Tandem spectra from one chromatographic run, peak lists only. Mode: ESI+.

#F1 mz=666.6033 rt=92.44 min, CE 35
strong (>30%): 648.0203 648.6741 649.5917
medium (5-30%): 403.4429 478.3954 493.4835 606.5366 620.2989 621.3093 630.3253

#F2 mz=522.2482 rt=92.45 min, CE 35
strong (>30%): 505.3029
medium (5-30%): 491.3243 503.4812 504.5981
weak (<5%): 270.2978 385.1901 459.7203 477.3132 486.2679 513.8508

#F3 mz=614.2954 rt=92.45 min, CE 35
strong (>30%): 567.5869 568.6358 595.5766 596.4401 597.4312
medium (5-30%): 283.2583 509.6931 553.6131 555.5551 572.9675

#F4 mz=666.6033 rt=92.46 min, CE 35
strong (>30%): 649.6989
medium (5-30%): 469.4884 481.4640 495.5627 547.7759 605.9635 621.3868 625.8597 648.9425 650.4576

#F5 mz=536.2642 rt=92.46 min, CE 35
strong (>30%): 505.2342
medium (5-30%): 385.1699 399.0908 517.5557 518.5093
weak (<5%): 263.1675 265.1658 477.3908 487.3790 490.5480

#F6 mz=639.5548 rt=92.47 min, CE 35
strong (>30%): 387.2376 389.3242 406.8997 620.8504 621.5748
medium (5-30%): 219.1702 371.2686 388.4476 611.7717 622.3787

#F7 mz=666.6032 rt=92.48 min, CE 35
strong (>30%): 647.9230 648.6060 649.3986
medium (5-30%): 296.3547 369.7033 421.2010 536.7540 606.4244 621.3759 629.1354

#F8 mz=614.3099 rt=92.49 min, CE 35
strong (>30%): 595.4933 596.4466 597.4380
medium (5-30%): 425.3139 532.2532 539.6199 555.6530 567.8349 568.7589 572.9575

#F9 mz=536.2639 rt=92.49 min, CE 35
strong (>30%): 505.1487
medium (5-30%): 385.0167 399.1044 517.4628 518.4477
weak (<5%): 223.1180 262.9659 265.0487 383.2593 487.1600

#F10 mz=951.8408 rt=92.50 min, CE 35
strong (>30%): 697.7387 935.8881
medium (5-30%): 447.5311 500.9293 669.5650 683.2586 865.6691 905.5286 933.8463 934.8726

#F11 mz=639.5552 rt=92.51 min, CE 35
strong (>30%): 389.3979 621.5223
medium (5-30%): 313.1414 369.3494 371.4193 387.3826 406.4249 407.1401 611.5823 620.7797

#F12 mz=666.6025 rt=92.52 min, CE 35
strong (>30%): 648.3893
medium (5-30%): 362.7130 496.0045 577.4344 620.3104 621.2905 622.5463 631.1889 649.1650 649.8506

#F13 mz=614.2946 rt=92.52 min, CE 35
strong (>30%): 567.6042 595.5449 596.4533
medium (5-30%): 525.4474 555.0594 568.5311 569.2919 573.1910 578.3909 597.4714

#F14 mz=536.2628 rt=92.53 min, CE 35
strong (>30%): 505.2318
medium (5-30%): 385.1691 399.1598 517.4431 518.5414
weak (<5%): 263.1041 265.1674 383.1907 477.6935 487.0805

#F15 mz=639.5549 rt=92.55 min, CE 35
strong (>30%): 389.2198 407.0161 621.4887
medium (5-30%): 371.3170 387.2686 406.3863 593.5927 611.5539 620.7573 622.5118

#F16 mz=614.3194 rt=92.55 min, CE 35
strong (>30%): 567.6121 573.0058 595.4651 596.5915
medium (5-30%): 282.2098 465.3353 509.2661 555.4432 578.4918 597.5104

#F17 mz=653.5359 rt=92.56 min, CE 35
strong (>30%): 636.6854 637.6043
medium (5-30%): 324.3295 389.3003 406.8638
weak (<5%): 265.2250 385.1259 403.2578 551.3844 609.5898

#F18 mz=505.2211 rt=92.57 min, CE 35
strong (>30%): 384.2419 487.3968 488.2852
medium (5-30%): 246.2021 383.3030 399.1767 400.2316 446.4574 459.7016 497.5933

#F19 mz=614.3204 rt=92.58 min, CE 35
strong (>30%): 567.6526 568.7210 595.4720 596.4119 597.3505
medium (5-30%): 282.1911 415.1205 509.7869 553.1435 585.3633

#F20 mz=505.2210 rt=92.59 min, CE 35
strong (>30%): 487.3925 488.4662
medium (5-30%): 383.2474 384.1749 399.4338 400.2348 443.2832 444.4392 447.4641 461.0373

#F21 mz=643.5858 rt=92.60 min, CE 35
strong (>30%): 626.4963 627.4493
medium (5-30%): 393.2161 459.2656 577.2358 580.2963 585.3372 595.1971 598.3671 625.4097

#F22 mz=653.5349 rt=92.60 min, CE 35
strong (>30%): 636.6315 637.5767
medium (5-30%): 389.1583 390.4069 406.6991
weak (<5%): 323.6691 391.4681 597.4824 600.6401 638.5913

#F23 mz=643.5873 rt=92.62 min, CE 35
strong (>30%): 625.2834
medium (5-30%): 273.0215 312.2968 322.9003 373.3712 409.1119 568.7127 597.0104 598.3002 626.2938

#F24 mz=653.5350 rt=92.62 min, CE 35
strong (>30%): 636.6548 637.5678
medium (5-30%): 388.7163 402.4590 406.7429 444.5194 551.2133 595.3938 638.4897
weak (<5%): 325.2487

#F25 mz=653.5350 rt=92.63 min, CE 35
strong (>30%): 635.6306 636.7084
medium (5-30%): 403.3412
weak (<5%): 265.3110 323.2680 324.3487 387.2753 389.2874 401.3271 431.6703

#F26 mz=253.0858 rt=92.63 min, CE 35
strong (>30%): 151.0290 235.2100
medium (5-30%): 81.0066 129.0275 152.0193 175.0758 179.1398 195.1559 225.1420 238.0777

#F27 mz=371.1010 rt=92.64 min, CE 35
strong (>30%): 355.0990
medium (5-30%): 352.3188 353.3016
weak (<5%): 284.0025 309.0721 327.2808 328.3018 329.3009 335.1956 339.3828

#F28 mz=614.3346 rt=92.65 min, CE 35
strong (>30%): 567.5623 595.5788 596.5104 597.4097
medium (5-30%): 283.2294 415.3677 554.8347 564.7152 569.5453 578.2540

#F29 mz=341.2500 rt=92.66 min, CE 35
strong (>30%): 323.2446
medium (5-30%): 121.0877 173.1004 247.2942 305.2967
weak (<5%): 135.0704 143.0478 158.9186 169.0649 295.2975

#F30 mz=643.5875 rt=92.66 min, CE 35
strong (>30%): 624.7825 625.5955
medium (5-30%): 331.3577 389.3092 390.4017 434.2820 447.4814 585.3611 607.3816 626.4279

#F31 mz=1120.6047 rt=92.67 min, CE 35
strong (>30%): 572.4473 639.9056 912.3013 921.9381 932.5558 975.6223 1030.4463 1077.4146 1079.4418 1101.7029

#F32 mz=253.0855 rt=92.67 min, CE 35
strong (>30%): 150.9872 235.1685
medium (5-30%): 129.0371 169.0951 183.0833 195.0271 207.0293 211.1445 225.1382 238.1389

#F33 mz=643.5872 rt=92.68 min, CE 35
strong (>30%): 624.4599 625.5091
medium (5-30%): 335.1969 567.6083 583.5527 596.9828 601.9688 607.1547 620.4303 626.5979

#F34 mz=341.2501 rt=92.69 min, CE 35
strong (>30%): 323.2588
medium (5-30%): 121.0773 135.1507 173.0874 247.2899 305.3403
weak (<5%): 107.0680 143.0737 159.0531 169.0961

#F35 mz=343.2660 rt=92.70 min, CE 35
strong (>30%): 325.3036
medium (5-30%): 108.9651 123.1595 301.3374 307.3663
weak (<5%): 110.9915 137.1128 175.1267 179.1469 249.2827

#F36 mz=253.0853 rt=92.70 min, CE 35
strong (>30%): 151.0541 235.2343
medium (5-30%): 128.9737 151.9868 177.1353 195.1680 197.1237 211.1115 225.0828 238.2025

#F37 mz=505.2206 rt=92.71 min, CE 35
strong (>30%): 244.9980 383.2694 486.8231 487.5736
medium (5-30%): 223.1877 262.9619 381.3664 399.1577 445.2871 447.2751

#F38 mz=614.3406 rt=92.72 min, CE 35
strong (>30%): 567.6087 595.4539 596.4125 597.4844
medium (5-30%): 307.1936 325.1971 479.3400 568.5731 572.8098 578.1160

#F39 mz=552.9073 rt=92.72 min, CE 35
strong (>30%): 534.4160 535.4215
medium (5-30%): 448.9759 491.4564 492.7840 493.8926 506.7449 507.4180 511.4201 543.8437

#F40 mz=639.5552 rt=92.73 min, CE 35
strong (>30%): 387.1487 389.2982 407.0701 621.5038 622.5007
medium (5-30%): 371.3366 390.3417 406.4256 408.0296 611.6370

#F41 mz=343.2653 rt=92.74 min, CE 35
strong (>30%): 325.3246
medium (5-30%): 109.1003 111.0140 123.1263 175.0458 249.2425 301.2025 307.3038 314.3688 315.3604

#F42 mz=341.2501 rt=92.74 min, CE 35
strong (>30%): 323.2828
medium (5-30%): 120.9700 173.0097 247.2485
weak (<5%): 107.1353 135.0837 143.0525 159.0173 169.0821 312.3670

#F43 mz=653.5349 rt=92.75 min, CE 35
strong (>30%): 635.6454
medium (5-30%): 403.2440 634.8635
weak (<5%): 265.3238 323.3262 383.3719 389.2542 401.4401 407.3019 599.6277

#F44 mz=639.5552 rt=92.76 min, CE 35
strong (>30%): 387.2504 389.3247 390.3668 406.8761 611.5003 621.5734 622.6022
medium (5-30%): 205.0987 371.0078 388.3232

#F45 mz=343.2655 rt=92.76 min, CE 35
strong (>30%): 324.3282 325.2751
medium (5-30%): 108.9529 123.0728 175.0537 301.2390 307.3167
weak (<5%): 110.9698 249.2293 296.3145

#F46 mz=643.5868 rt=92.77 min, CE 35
strong (>30%): 626.4982 627.4458
medium (5-30%): 331.0631 389.4006 584.8070 597.3830 603.0649 608.6093 609.5499 625.3996

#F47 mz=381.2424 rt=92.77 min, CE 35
strong (>30%): 363.4021
weak (<5%): 239.1812 287.2840 305.3540 319.1471 321.2504 323.3751 335.1354 337.1274 352.9398

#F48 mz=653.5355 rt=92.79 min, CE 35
strong (>30%): 635.1308 635.7399
medium (5-30%): 401.3095 403.4666
weak (<5%): 247.2757 265.3206 387.2510 389.3541 593.5477 617.3980

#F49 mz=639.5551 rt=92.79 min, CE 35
strong (>30%): 387.2386 389.3539 390.3690 406.8895 611.7112 621.5861 622.5565
medium (5-30%): 205.0238 371.4205 388.4466

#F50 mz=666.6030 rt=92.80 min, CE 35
strong (>30%): 649.5049
medium (5-30%): 253.1054 417.3964 439.4601 465.5122 479.2970 569.4245 607.4907 621.7787 650.3974

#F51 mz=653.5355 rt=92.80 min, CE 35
strong (>30%): 635.6053 636.6335
medium (5-30%): 401.4522 403.3236
weak (<5%): 247.2403 383.3907 389.3624 406.9513 443.4690 599.6299

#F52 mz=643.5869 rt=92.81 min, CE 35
strong (>30%): 625.9124 626.9518
medium (5-30%): 331.4024 523.5046 567.3660 571.6918 585.5922 597.5950 608.4277 627.7478

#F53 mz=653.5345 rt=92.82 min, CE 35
strong (>30%): 635.6556
medium (5-30%): 389.2652 403.3238 634.9628
weak (<5%): 265.2966 387.1664 401.4167 406.9083 443.3973 599.4659

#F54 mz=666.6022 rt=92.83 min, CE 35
strong (>30%): 649.5211
medium (5-30%): 341.2900 435.4830 439.4335 605.9743 621.3649 623.3430 631.5882 636.4593 648.2902

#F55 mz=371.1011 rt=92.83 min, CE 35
strong (>30%): 355.0959
medium (5-30%): 352.3409 353.2539
weak (<5%): 133.0965 259.1459 283.7280 312.2140 325.3538 330.1163 355.7915

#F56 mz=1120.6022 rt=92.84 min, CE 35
strong (>30%): 524.3431 765.9911 790.6279 913.8964 950.0012 1019.8627
medium (5-30%): 595.2731 964.6158 1060.7178 1074.0312

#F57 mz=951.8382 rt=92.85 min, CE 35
strong (>30%): 697.6653 936.0756
medium (5-30%): 433.2406 701.5693 811.5345 891.9276 905.2144 932.9813 933.8892 935.3167

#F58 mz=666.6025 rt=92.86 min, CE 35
strong (>30%): 648.4919
medium (5-30%): 296.2582 416.7370 592.6107 608.6458 620.3566 621.5381 630.6844 631.4840 649.4786

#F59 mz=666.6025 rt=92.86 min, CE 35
strong (>30%): 649.4249 650.0668
medium (5-30%): 417.3861 457.4250 593.4855 595.3613 607.6470 639.8011 644.4581 650.7524

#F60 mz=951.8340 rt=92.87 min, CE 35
strong (>30%): 697.5906 935.8672
medium (5-30%): 431.2177 447.0438 670.7324 701.5139 909.9240 933.4067 934.7824
weak (<5%): 625.4824

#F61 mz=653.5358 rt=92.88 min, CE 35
strong (>30%): 635.5895 636.7426
medium (5-30%): 265.1888 387.1741 403.3550
weak (<5%): 323.2478 401.3354 406.6933 439.4517 608.0100

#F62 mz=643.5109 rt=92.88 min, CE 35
strong (>30%): 624.8248 625.6589
medium (5-30%): 389.4181 392.3741 433.2072 557.0173 583.6926 585.7298 599.3054 626.4473

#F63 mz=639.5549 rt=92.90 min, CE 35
strong (>30%): 389.4557 407.0671 621.5194
medium (5-30%): 369.3085 371.3118 387.2747 406.1974 611.5883 620.6411 622.5169

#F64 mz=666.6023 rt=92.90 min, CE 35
strong (>30%): 648.5443
medium (5-30%): 370.7510 455.3182 480.0508 578.8547 606.6860 609.9295 621.3448 647.6118 649.3347

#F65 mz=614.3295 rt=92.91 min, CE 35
strong (>30%): 567.5726 595.6761 596.4971 597.4584
medium (5-30%): 293.1232 389.3096 425.4633 468.6821 568.6110 591.5194

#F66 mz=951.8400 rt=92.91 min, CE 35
strong (>30%): 697.8111 935.3703 936.0655
medium (5-30%): 431.3203 433.0317 669.7617 697.0764 905.9751 933.3176 934.0717

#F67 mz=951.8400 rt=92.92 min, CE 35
strong (>30%): 697.6440 935.9008 936.9368
medium (5-30%): 431.0444 449.2549 683.5317 698.6600 701.2496 934.5746
weak (<5%): 935.2681

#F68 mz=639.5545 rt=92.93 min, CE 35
strong (>30%): 387.1765 389.2733 406.8223 620.8747 621.5289
medium (5-30%): 204.9829 369.4357 371.2852 611.5881 622.3414

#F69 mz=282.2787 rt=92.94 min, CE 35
strong (>30%): 247.2677 265.1844
medium (5-30%): 135.0674 149.0684 163.2025 177.1420 198.1369
weak (<5%): 95.0923 184.2256 212.2478

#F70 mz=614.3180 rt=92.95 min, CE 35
strong (>30%): 567.6375 595.5450 596.4100 597.3517
medium (5-30%): 410.4329 509.6784 553.5919 554.5154 569.3820 577.6841

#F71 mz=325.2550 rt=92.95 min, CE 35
strong (>30%): 268.2961 269.2712 307.2812
medium (5-30%): 109.0126 135.1066 142.9607 157.0767 171.1277 211.0654 283.1844

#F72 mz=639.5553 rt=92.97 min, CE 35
strong (>30%): 389.3940 406.9497 621.5185
medium (5-30%): 204.9518 369.4001 371.3461 387.2877 406.2842 611.5251 620.7287

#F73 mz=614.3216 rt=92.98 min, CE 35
strong (>30%): 555.2172 567.5239 568.5453 595.5352 596.3317
medium (5-30%): 307.0961 479.4573 509.4214 572.9512 597.3467

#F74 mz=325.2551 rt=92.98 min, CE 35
strong (>30%): 268.3107 269.2922 307.2133
medium (5-30%): 95.0340 109.0939 142.9539 157.1397 171.0223 247.2343 249.2983

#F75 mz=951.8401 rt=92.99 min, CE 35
strong (>30%): 936.9595 938.0623
medium (5-30%): 683.3959 684.1829 698.0743 698.8702 701.9918 702.6447 936.0392
weak (<5%): 737.7332

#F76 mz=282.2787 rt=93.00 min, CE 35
strong (>30%): 247.2302 265.2238
medium (5-30%): 95.0699 135.0374 149.1086 151.1590 163.1454
weak (<5%): 96.9488 177.1432 198.1765

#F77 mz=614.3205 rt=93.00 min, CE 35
strong (>30%): 567.5651 568.4581 595.5645 596.5804 597.5797
medium (5-30%): 227.1167 515.0964 569.2729 570.4445 577.7441

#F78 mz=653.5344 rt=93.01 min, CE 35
strong (>30%): 636.6243 637.5903
medium (5-30%): 389.2709 407.2410 613.3893 638.7197
weak (<5%): 404.4687 406.3008 431.4187 551.5019

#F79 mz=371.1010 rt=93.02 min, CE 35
strong (>30%): 355.1048
medium (5-30%): 352.2956 353.3772
weak (<5%): 228.1603 259.0836 267.1596 283.8656 325.3759 328.3191 335.2126

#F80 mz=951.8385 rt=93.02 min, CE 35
strong (>30%): 935.9221 936.9136
medium (5-30%): 431.1384 697.6579 698.5860 701.4704 934.0981 935.2524
weak (<5%): 433.3843 683.4300

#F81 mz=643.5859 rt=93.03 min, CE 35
strong (>30%): 607.3354 624.8759 625.7480
medium (5-30%): 273.2029 312.3367 336.3353 387.2734 389.4044 597.2195 598.3336

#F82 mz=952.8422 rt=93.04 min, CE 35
strong (>30%): 697.6204 935.8881 936.9451
medium (5-30%): 671.6478 683.3189 698.7872 701.5062 935.1723
weak (<5%): 431.2584 669.8118

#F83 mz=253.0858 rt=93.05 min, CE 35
strong (>30%): 150.9822 235.2140
medium (5-30%): 128.9727 152.0623 179.0505 211.0350 211.8014 217.2375 225.1870 238.1402

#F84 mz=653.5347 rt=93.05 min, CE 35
strong (>30%): 636.6795 637.6411
medium (5-30%): 324.3311 325.3562 389.3072 406.9412 613.5959
weak (<5%): 405.4087 600.7382 623.5316

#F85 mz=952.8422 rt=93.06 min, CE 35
strong (>30%): 936.8441 937.9109
medium (5-30%): 432.2131 671.7075 684.6718 697.4949 698.6193 699.7259 702.6622 935.5175

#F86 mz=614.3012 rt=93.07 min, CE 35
strong (>30%): 567.5048 595.4152 596.2380 597.4046
medium (5-30%): 369.3971 441.3637 509.6541 553.6749 568.5129 593.2202

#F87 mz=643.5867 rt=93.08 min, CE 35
strong (>30%): 625.0968 626.4019
medium (5-30%): 389.3056 390.9944 392.2990 503.5057 568.8088 585.2672 599.4738 611.3206

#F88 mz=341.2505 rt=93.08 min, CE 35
strong (>30%): 323.3127
medium (5-30%): 121.1205 135.0971 143.0785 173.1091 247.2838 305.3564
weak (<5%): 159.0501 169.1156 325.0594

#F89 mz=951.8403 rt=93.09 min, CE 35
strong (>30%): 697.5420 935.8772 936.9363
medium (5-30%): 431.2604 698.5842 701.6666 934.7188
weak (<5%): 670.8801 906.3908 933.6077

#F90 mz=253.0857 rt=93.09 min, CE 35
strong (>30%): 151.0638 235.2109
medium (5-30%): 129.1531 152.0542 195.0575 197.1483 211.1544 217.2344 225.1525 238.1330

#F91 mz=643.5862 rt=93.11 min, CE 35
strong (>30%): 624.7221 625.3989
medium (5-30%): 391.7274 567.4600 585.6660 596.8495 597.5257 607.4896 611.1374 626.3145

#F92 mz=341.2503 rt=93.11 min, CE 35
strong (>30%): 323.3015
medium (5-30%): 121.0417 135.0775 143.0915 173.0956 247.1911
weak (<5%): 159.1328 169.0653 313.3130 325.1065

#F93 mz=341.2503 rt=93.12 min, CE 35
strong (>30%): 325.2873
medium (5-30%): 123.1351 175.1899 301.2643
weak (<5%): 109.0857 111.1416 249.2640 282.2888 297.3427 306.7206

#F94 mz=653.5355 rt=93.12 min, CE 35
strong (>30%): 636.6299 637.6009
medium (5-30%): 324.3533 389.1396 403.2954 405.3193 406.9241 600.6547 609.3334
weak (<5%): 551.2927

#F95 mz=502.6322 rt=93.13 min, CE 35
strong (>30%): 458.8797 461.1642 483.7417 484.4815 485.3923
medium (5-30%): 333.2772 445.4830 456.0916 457.2713 479.9100

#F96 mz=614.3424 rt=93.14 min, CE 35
strong (>30%): 567.5751 568.6983 569.6481 595.7019 596.6086 597.3969
medium (5-30%): 331.0999 509.3845 570.6639 572.9069

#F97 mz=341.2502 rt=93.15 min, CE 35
strong (>30%): 323.2306
medium (5-30%): 135.1148 143.0284 169.0886 172.9858 247.2571 305.2576
weak (<5%): 121.0078 299.3189 325.2419

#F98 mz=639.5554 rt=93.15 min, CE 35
strong (>30%): 387.2266 389.2507 406.8384 621.5709 622.6353
medium (5-30%): 371.4465 390.3819 408.0353 611.5305 612.5343

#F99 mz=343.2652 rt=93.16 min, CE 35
strong (>30%): 324.3240 325.3055
medium (5-30%): 109.0340 123.0166 249.2206 301.2112
weak (<5%): 137.0965 175.0430 296.3341 307.3590

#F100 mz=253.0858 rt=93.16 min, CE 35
strong (>30%): 151.0221 235.1886
medium (5-30%): 128.9652 152.0511 195.0423 197.2276 212.0174 217.1499 225.2501 238.0710

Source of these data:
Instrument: LTQ-FT (Thermo Fisher Scientific)
Sample: blank or medium control
Dataset: LC-MS analysis of parsley
Accession: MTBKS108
